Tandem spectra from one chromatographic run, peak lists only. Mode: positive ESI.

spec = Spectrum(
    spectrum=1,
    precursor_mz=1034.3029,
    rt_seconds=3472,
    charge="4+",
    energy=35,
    mz_values=[1016.6426,1857.4816,1937.7727,1958.3483,1960.7159,1967.9020,1977.6937,1979.5374,1985.2805,1992.2850],
    intensity_values=[23,28,27,14,21,48,39,100,19,36]
)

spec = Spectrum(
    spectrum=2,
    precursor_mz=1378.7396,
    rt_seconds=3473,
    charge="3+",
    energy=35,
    mz_values=[1916.1100,1937.0038,1939.6656,1950.5389,1952.4393,1965.4430,1988.1248,1988.7836,1991.6495,1999.4832],
    intensity_values=[30,80,61,100,71,46,33,83,82,69]
)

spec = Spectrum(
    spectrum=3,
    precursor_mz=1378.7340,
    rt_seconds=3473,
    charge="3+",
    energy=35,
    mz_values=[1846.0126,1931.4008,1944.7030,1953.0111,1961.8348,1968.8204,1984.8104,1994.8728,1995.9330,1999.6759],
    intensity_values=[96,47,8,22,43,100,20,13,16,21]
)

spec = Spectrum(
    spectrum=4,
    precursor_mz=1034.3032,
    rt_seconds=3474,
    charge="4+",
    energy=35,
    mz_values=[1016.6581,1876.1964,1944.5002,1962.7606,1973.9398,1981.4908,1986.2893,1989.7281,1994.1154,1995.2605],
    intensity_values=[12,16,30,29,28,29,39,43,14,100]
)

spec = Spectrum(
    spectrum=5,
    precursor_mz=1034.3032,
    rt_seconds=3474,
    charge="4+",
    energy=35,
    mz_values=[1914.5392,1921.5330,1942.7014,1952.3436,1953.9285,1958.7538,1963.4498,1982.8785,1996.8230,1998.2115],
    intensity_values=[26,95,59,100,20,78,21,26,38,58]
)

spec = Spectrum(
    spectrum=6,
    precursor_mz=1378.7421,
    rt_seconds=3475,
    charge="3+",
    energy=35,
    mz_values=[1917.6705,1919.5992,1949.0006,1959.3549,1961.3723,1968.4778,1976.9569,1990.6136,1993.8458,1999.3038],
    intensity_values=[7,13,12,21,17,11,53,24,12,100]
)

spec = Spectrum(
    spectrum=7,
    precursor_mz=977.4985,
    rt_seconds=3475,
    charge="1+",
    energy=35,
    mz_values=[491.2791,634.6391,712.5445,735.3630,806.3224,812.2790,846.3676,854.3439,911.3984,949.4202],
    intensity_values=[16,20,21,100,14,57,19,16,26,28]
)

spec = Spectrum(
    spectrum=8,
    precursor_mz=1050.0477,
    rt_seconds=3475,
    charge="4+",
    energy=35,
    mz_values=[1828.5172,1902.8075,1908.9122,1924.4636,1931.9734,1934.8746,1972.7384,1973.4342,1981.1848,1992.7618],
    intensity_values=[100,32,32,31,49,71,42,75,32,47]
)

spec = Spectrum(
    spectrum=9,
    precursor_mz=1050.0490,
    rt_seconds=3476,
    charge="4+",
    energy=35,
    mz_values=[1925.4916,1927.1478,1959.1633,1960.1613,1971.6003,1980.1508,1980.9607,1989.4989,1993.8890,1998.6710],
    intensity_values=[16,44,13,13,100,8,8,39,16,78]
)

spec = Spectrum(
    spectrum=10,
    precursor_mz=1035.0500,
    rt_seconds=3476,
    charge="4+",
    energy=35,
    mz_values=[1709.0148,1909.2253,1935.1483,1938.1176,1945.0394,1946.3459,1963.9572,1965.6066,1990.2767,1998.2841],
    intensity_values=[32,39,16,49,33,63,39,22,100,13]
)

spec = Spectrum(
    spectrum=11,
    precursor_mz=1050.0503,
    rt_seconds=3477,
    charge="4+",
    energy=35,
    mz_values=[1788.3507,1897.8723,1955.6757,1967.0863,1971.3719,1972.9489,1986.7357,1989.5658,1995.8082,1997.9065],
    intensity_values=[24,76,21,23,41,65,49,100,24,67]
)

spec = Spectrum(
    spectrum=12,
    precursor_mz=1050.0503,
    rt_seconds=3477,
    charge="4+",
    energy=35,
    mz_values=[1843.8378,1887.2897,1921.3861,1953.5048,1958.1769,1969.5206,1976.7616,1985.6573,1994.4325,1998.6790],
    intensity_values=[31,75,71,62,54,44,100,31,51,69]
)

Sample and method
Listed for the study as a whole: food metagenome, blank sample
MS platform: LTQ-FT (Thermo Fisher Scientific)
This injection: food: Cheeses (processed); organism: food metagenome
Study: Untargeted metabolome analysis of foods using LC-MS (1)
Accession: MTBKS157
